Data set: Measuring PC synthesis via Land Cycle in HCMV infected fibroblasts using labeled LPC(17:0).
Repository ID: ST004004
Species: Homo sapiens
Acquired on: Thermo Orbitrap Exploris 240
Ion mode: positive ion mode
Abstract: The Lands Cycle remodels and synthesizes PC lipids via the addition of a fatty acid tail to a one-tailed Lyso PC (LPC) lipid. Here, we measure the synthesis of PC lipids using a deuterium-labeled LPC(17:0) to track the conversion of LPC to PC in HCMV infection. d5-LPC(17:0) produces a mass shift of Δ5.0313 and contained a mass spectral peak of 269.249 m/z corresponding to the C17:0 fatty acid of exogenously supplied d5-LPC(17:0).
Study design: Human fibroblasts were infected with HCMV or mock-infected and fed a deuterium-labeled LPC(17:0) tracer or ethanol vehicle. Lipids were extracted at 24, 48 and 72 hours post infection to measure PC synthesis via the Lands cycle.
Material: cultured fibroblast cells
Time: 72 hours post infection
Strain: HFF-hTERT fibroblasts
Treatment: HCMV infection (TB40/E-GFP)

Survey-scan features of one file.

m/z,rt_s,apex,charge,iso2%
513.843,50,8.0e4,-,-
370.741,85,8.9e4,-,-
772.532,86,4.1e5,1,79
770.535,86,3.6e5,-,-
606.570,86,3.3e5,-,-
432.694,86,2.8e5,-,-
762.622,86,2.6e5,-,-
764.618,86,2.3e5,-,-
492.649,86,2.1e5,-,-
757.666,86,2.0e5,-,-
771.570,86,1.9e5,-,-
372.738,86,1.9e5,-,-
550.608,86,1.7e5,-,-
1281.290,86,1.5e5,-,-
759.663,86,1.3e5,-,-
434.691,86,1.2e5,-,-
766.615,86,1.1e5,-,-
552.605,86,9.5e4,-,-
836.407,86,9.2e4,-,-
1271.380,86,9.0e4,-,-
754.707,86,8.4e4,-,-
946.407,86,8.3e4,-,-
753.671,86,8.2e4,-,-
494.646,86,8.2e4,-,-
782.442,87,8.3e5,1,79
780.446,87,6.2e5,1,-
777.487,87,4.9e5,-,-
775.490,87,4.2e5,-,-
786.436,87,3.7e5,-,-
779.484,87,3.7e5,-,-
767.576,87,3.5e5,-,-
778.448,87,3.5e5,1,-
840.401,87,3.5e5,1,69
1306.066,87,3.4e5,-,-
548.611,87,2.9e5,-,-
490.652,87,2.8e5,-,-
1303.108,87,2.8e5,-,-
898.360,87,2.7e5,-,-
896.363,87,2.7e5,-,-
430.697,87,2.6e5,-,-
781.481,87,2.6e5,-,-
769.573,87,2.5e5,-,-
1312.058,87,2.5e5,-,-
664.528,87,2.4e5,1,98
1305.106,87,2.3e5,-,-
1293.197,87,2.3e5,-,-
776.525,87,2.2e5,-,-
838.404,87,2.2e5,-,-
1014.277,87,2.1e5,-,-
1288.242,87,2.0e5,-,-
1016.274,87,1.9e5,-,-
760.624,87,1.9e5,-,-
773.493,87,1.8e5,-,-
788.433,87,1.7e5,-,-
844.395,87,1.7e5,-,-
1283.287,87,1.7e5,-,-
256.821,87,1.6e5,-,-
768.538,87,1.6e5,-,-
668.522,87,1.6e5,-,-
755.668,87,1.6e5,-,-
1285.285,87,1.5e5,-,-
1297.195,87,1.5e5,-,-
726.481,87,1.4e5,-,-
1074.233,87,1.2e5,-,-
1299.114,87,1.2e5,-,-
1273.377,87,1.1e5,-,-
752.710,87,1.1e5,-,-
1302.072,87,1.1e5,-,-
758.627,87,1.1e5,-,-
254.824,87,1.1e5,-,-
1275.373,87,1.0e5,-,-
751.466,87,9.9e4,-,-
1316.053,87,9.0e4,-,-
1060.366,87,8.7e4,-,-
754.462,87,8.7e4,1,-
761.660,87,8.2e4,-,-
1308.064,87,3.8e5,-,-
546.614,87,2.1e5,-,-
1301.110,87,2.1e5,-,-
902.353,87,2.0e5,-,-
954.322,87,2.0e5,-,-
604.572,87,1.7e5,-,-
1307.106,87,1.7e5,-,-
662.531,87,1.4e5,-,-
1020.268,87,1.3e5,-,-
1276.335,87,1.2e5,-,-
670.519,87,8.9e4,-,-
1304.143,87,8.7e4,-,-
486.658,87,8.7e4,-,-
956.836,87,8.6e4,1,-
954.839,87,8.5e4,-,-
771.496,87,8.2e4,-,-
750.713,87,8.2e4,-,-
947.406,87,8.0e4,-,-
958.315,88,3.9e5,1,66
765.579,88,2.5e5,-,-
722.487,88,2.0e5,1,106
1018.271,88,1.9e5,-,-
488.655,88,1.9e5,-,-
763.582,88,1.4e5,-,-
779.965,88,1.3e5,1,61
1278.332,88,1.3e5,-,-
812.420,88,1.3e5,1,80
1366.022,88,1.2e5,1,-
1294.158,88,1.1e5,-,-
1287.283,88,1.1e5,-,-
952.325,88,1.1e5,-,-
894.366,88,9.3e4,-,-
1136.185,88,9.2e4,-,-
1072.235,88,8.8e4,-,-
948.885,88,8.4e4,-,-
956.318,89,3.3e5,1,-
1296.154,89,1.8e5,-,-
1286.245,89,1.8e5,-,-
1290.240,89,1.8e5,-,-
1291.199,89,1.7e5,-,-
951.363,89,1.1e5,-,-
1132.191,89,1.0e5,-,-
1309.101,89,8.9e4,-,-
948.404,89,8.8e4,1,94
962.309,89,1.6e5,-,-
1302.149,89,1.2e5,-,-
610.563,89,1.2e5,-,-
1280.330,89,9.8e4,-,-
1310.061,90,3.5e5,-,-
1295.196,90,1.9e5,-,-
1314.053,90,1.7e5,-,-
810.424,90,1.4e5,1,-
1284.248,90,1.3e5,-,-
1012.280,90,1.1e5,-,-
1279.293,90,1.1e5,-,-
778.967,90,9.6e4,-,-
1304.068,90,2.7e5,-,-
1298.152,90,2.2e5,-,-
753.463,90,1.0e5,-,-
904.351,90,9.6e4,-,-
1130.194,90,9.4e4,-,-
544.617,90,9.2e4,-,-
783.478,90,8.8e4,-,-
955.357,90,8.7e4,1,65
1300.150,91,2.3e5,-,-
1076.230,91,9.4e4,-,-
949.883,91,8.2e4,1,-
953.360,92,1.1e5,-,-
1289.203,92,1.2e5,-,-
1370.017,92,8.9e4,-,-
1364.026,92,8.8e4,-,-
900.356,93,2.7e5,-,-
453.343,94,1.1e5,-,-
752.465,94,9.1e4,-,-
357.088,94,9.0e4,-,-
608.567,94,2.3e5,-,-
374.735,94,1.3e5,-,-
1134.188,94,1.2e5,-,-
1368.020,95,1.1e5,-,-
778.523,95,1.1e5,-,-
327.228,96,4.1e5,1,-
232.092,96,2.0e5,-,-
773.567,96,8.0e4,-,-
309.126,96,1.5e5,-,-
790.430,96,8.3e4,-,-
341.243,97,5.4e5,-,-
335.106,97,5.4e5,1,-
356.280,97,4.5e5,-,-
275.050,97,1.9e5,-,-
534.061,97,1.1e5,-,-
353.222,97,1.0e5,-,-
253.068,97,5.8e5,-,-
224.126,97,3.1e5,-,-
267.033,97,2.7e5,-,-
381.236,97,2.6e5,-,-
313.212,97,2.0e5,1,-
396.920,97,1.6e5,-,-
370.295,97,1.5e5,-,-
355.259,97,1.4e5,-,-
397.010,97,1.3e5,-,-
520.045,97,1.1e5,-,-
253.017,97,9.9e4,-,-
409.267,97,9.5e4,-,-
355.063,97,8.5e4,-,-
395.252,98,2.9e5,-,-
367.220,98,1.4e5,-,-
216.923,98,8.9e4,-,-
456.886,98,8.3e4,-,-
297.032,99,1.2e5,-,-
357.283,99,9.5e4,-,-
382.904,99,8.7e4,-,-
456.977,99,8.6e4,-,-
470.902,99,8.2e4,-,-
423.283,99,1.1e5,-,-
231.060,99,1.0e5,-,-
273.167,99,9.8e4,-,-
241.068,100,1.3e5,-,-
414.037,100,1.0e5,-,-
367.132,101,2.8e5,-,-
239.089,101,1.8e5,-,-
1292.237,101,1.4e5,-,-
359.026,101,1.2e5,-,-
386.290,101,1.2e5,-,-
306.017,101,1.2e5,-,-
470.202,101,1.0e5,-,-
281.048,101,3.5e5,-,-
227.175,101,1.3e5,-,-
342.247,101,1.1e5,-,-
428.700,101,1.0e5,-,-
281.100,101,9.2e4,-,-
241.105,102,1.8e5,-,-
257.100,102,1.4e5,-,-
331.209,102,1.0e5,-,-
479.050,102,8.5e4,-,-
243.106,102,1.2e5,-,-
428.053,102,1.0e5,-,-
470.993,102,9.7e4,-,-
255.084,102,8.0e4,-,-
431.095,103,3.2e5,1,-
211.113,103,2.2e5,-,-
322.937,103,2.2e5,-,-
229.000,103,1.4e5,-,-
442.068,103,1.2e5,-,-
232.034,104,2.8e5,-,-
304.927,104,2.4e5,-,-
257.031,104,1.3e5,-,-
333.958,104,1.2e5,-,-
596.200,104,2.6e5,1,-
424.951,104,2.0e5,-,-
469.148,104,1.4e5,-,-
373.041,104,1.3e5,-,-
442.961,104,1.1e5,-,-
453.175,104,1.0e5,-,-
277.986,104,9.5e4,-,-
253.105,104,8.9e4,-,-
307.014,104,8.7e4,-,-
414.930,104,8.4e4,-,-
475.157,104,8.3e4,-,-
266.173,105,5.0e5,-,-
336.953,105,3.4e5,1,-
218.019,105,2.1e5,-,-
219.016,105,1.5e5,-,-
246.050,105,1.5e5,-,-
283.115,105,1.0e5,-,-
214.024,105,1.0e5,-,-
425.042,105,9.6e4,-,-
292.001,105,9.3e4,-,-
350.969,106,3.4e5,1,-
387.057,106,2.5e5,-,-
410.935,106,2.0e5,-,-
379.000,106,1.7e5,-,-
411.026,106,1.1e5,-,-
243.120,106,9.3e4,-,-
484.918,106,9.2e4,-,-
229.141,106,8.7e4,-,-
442.211,106,8.5e4,-,-
351.111,106,8.1e4,-,-
207.102,106,8.1e4,-,-
213.024,106,9.0e5,-,-
291.002,106,6.3e5,-,-
276.986,106,5.3e5,-,-
215.040,106,2.1e5,-,-
271.079,106,1.9e5,-,-
401.073,106,1.4e5,-,-
334.048,106,1.3e5,-,-
227.125,106,9.5e4,-,-
397.306,106,8.3e4,-,-
215.021,106,8.1e4,-,-
305.017,107,7.9e5,-,-
295.064,107,7.0e5,-,-
262.971,107,4.1e5,-,-
226.180,107,3.8e5,-,-
238.141,107,3.8e5,-,-
201.025,107,3.3e5,-,-
447.166,107,2.0e5,-,-
252.157,107,2.0e5,-,-
261.110,107,2.0e5,-,-
243.016,107,1.8e5,-,-
548.077,107,1.4e5,-,-
369.275,107,1.1e5,-,-
239.125,107,1.0e5,-,-
514.262,107,9.2e4,-,-
267.176,107,8.3e4,-,-
319.033,107,7.6e5,1,-
425.184,107,3.8e5,1,-
227.040,107,3.0e5,-,-
353.116,107,1.3e5,-,-
297.131,107,1.2e5,-,-
225.110,107,1.1e5,-,-
247.048,107,9.5e4,-,-
296.063,107,9.1e4,-,-
488.110,108,9.0e4,-,-
333.049,109,8.2e5,-,-
309.080,109,2.4e5,-,-
415.088,109,2.1e5,-,-
349.123,110,3.7e5,-,-
349.061,110,1.1e5,-,-
335.046,110,9.7e4,-,-
321.030,110,8.7e4,-,-
439.057,110,8.7e4,-,-
343.115,111,1.6e5,-,-
263.970,111,8.3e4,-,-
438.967,111,1.2e5,-,-
334.955,111,9.6e4,-,-
562.093,111,8.3e4,-,-
332.958,112,5.4e5,-,-
305.159,112,2.8e5,1,-
248.955,112,2.4e5,-,-
287.149,112,1.0e5,-,-
406.280,112,1.0e5,-,-
613.283,112,8.7e4,-,-
453.073,112,8.5e4,-,-
345.152,112,8.4e4,-,-
253.141,112,8.0e4,-,-
318.942,113,5.0e5,1,-
346.974,113,3.2e5,1,-
364.984,113,2.4e5,-,-
393.016,113,1.7e5,-,-
440.212,113,1.3e5,-,-
407.031,113,1.0e5,-,-
441.225,113,9.4e4,-,-
631.294,113,8.6e4,-,-
502.126,113,8.4e4,-,-
215.021,113,8.2e4,-,-
310.236,113,9.9e4,-,-
223.130,113,8.5e4,-,-
331.113,114,3.9e5,1,-
542.594,114,8.2e4,-,-
274.274,115,6.1e5,1,-
354.262,115,3.0e5,-,-
243.076,115,9.4e4,-,-
254.212,115,9.2e4,-,-
267.158,115,8.1e4,-,-
317.172,116,1.1e6,1,-
323.095,116,3.4e5,-,-
247.107,116,1.3e5,-,-
370.156,116,1.0e5,-,-
352.246,116,1.0e5,-,-
516.141,116,8.9e4,-,-
576.108,116,8.9e4,-,-
277.180,116,8.7e5,1,-
203.004,116,5.1e5,-,-
221.117,116,4.4e5,1,-
361.080,116,3.9e5,1,-
299.162,116,3.8e5,1,-
339.154,116,1.8e5,-,-
259.154,116,1.8e5,-,-
366.225,116,1.4e5,-,-
230.248,116,1.1e5,-,-
203.107,116,1.0e5,-,-
484.269,116,9.0e4,-,-
369.152,118,6.2e5,-,-
295.190,118,1.2e5,-,-
500.379,118,1.6e5,-,-
348.064,118,1.3e5,-,-
558.421,119,2.3e5,-,-
341.196,119,1.2e5,-,-
414.285,119,1.2e5,-,-
445.237,119,1.1e5,-,-
485.008,119,1.1e5,-,-
397.259,119,9.0e4,-,-
442.337,119,8.4e4,-,-
285.133,119,8.1e4,-,-
440.282,119,1.4e5,-,-
499.024,119,8.9e4,-,-
419.240,120,4.0e5,1,-
267.123,121,1.5e5,-,-
347.064,124,8.5e5,-,-
559.425,124,8.2e4,-,-
466.314,125,1.3e5,1,-
410.288,126,9.5e4,-,-
441.013,126,8.2e4,-,-
298.274,128,4.4e5,1,-
370.295,128,1.1e5,-,-
290.269,128,4.9e5,1,-
338.267,128,4.8e5,-,-
304.300,128,2.5e5,-,-
296.258,129,2.1e5,-,-
617.467,129,1.2e5,-,-
426.321,130,8.2e4,-,-
490.314,130,9.7e4,-,-
293.190,130,8.6e4,-,-
616.463,131,2.9e5,-,-
389.112,131,1.3e5,-,-
339.270,131,1.1e5,-,-
484.363,131,8.7e4,-,-
336.251,132,2.1e5,-,-
223.206,132,1.2e5,-,-
208.206,133,4.8e5,1,-
375.096,133,4.1e5,-,-
468.332,133,1.3e5,-,-
480.330,133,9.6e4,-,-
311.153,133,9.5e4,-,-
314.269,133,8.3e4,-,-
475.376,133,8.2e4,-,-
499.217,137,1.2e5,-,-
302.305,139,1.3e5,-,-
595.164,141,8.8e4,-,-
574.294,141,1.5e5,-,-
674.505,142,2.1e5,1,-
573.291,144,4.2e5,-,-
590.317,144,3.8e5,1,-
594.161,144,2.4e5,-,-
265.156,147,1.4e5,-,-
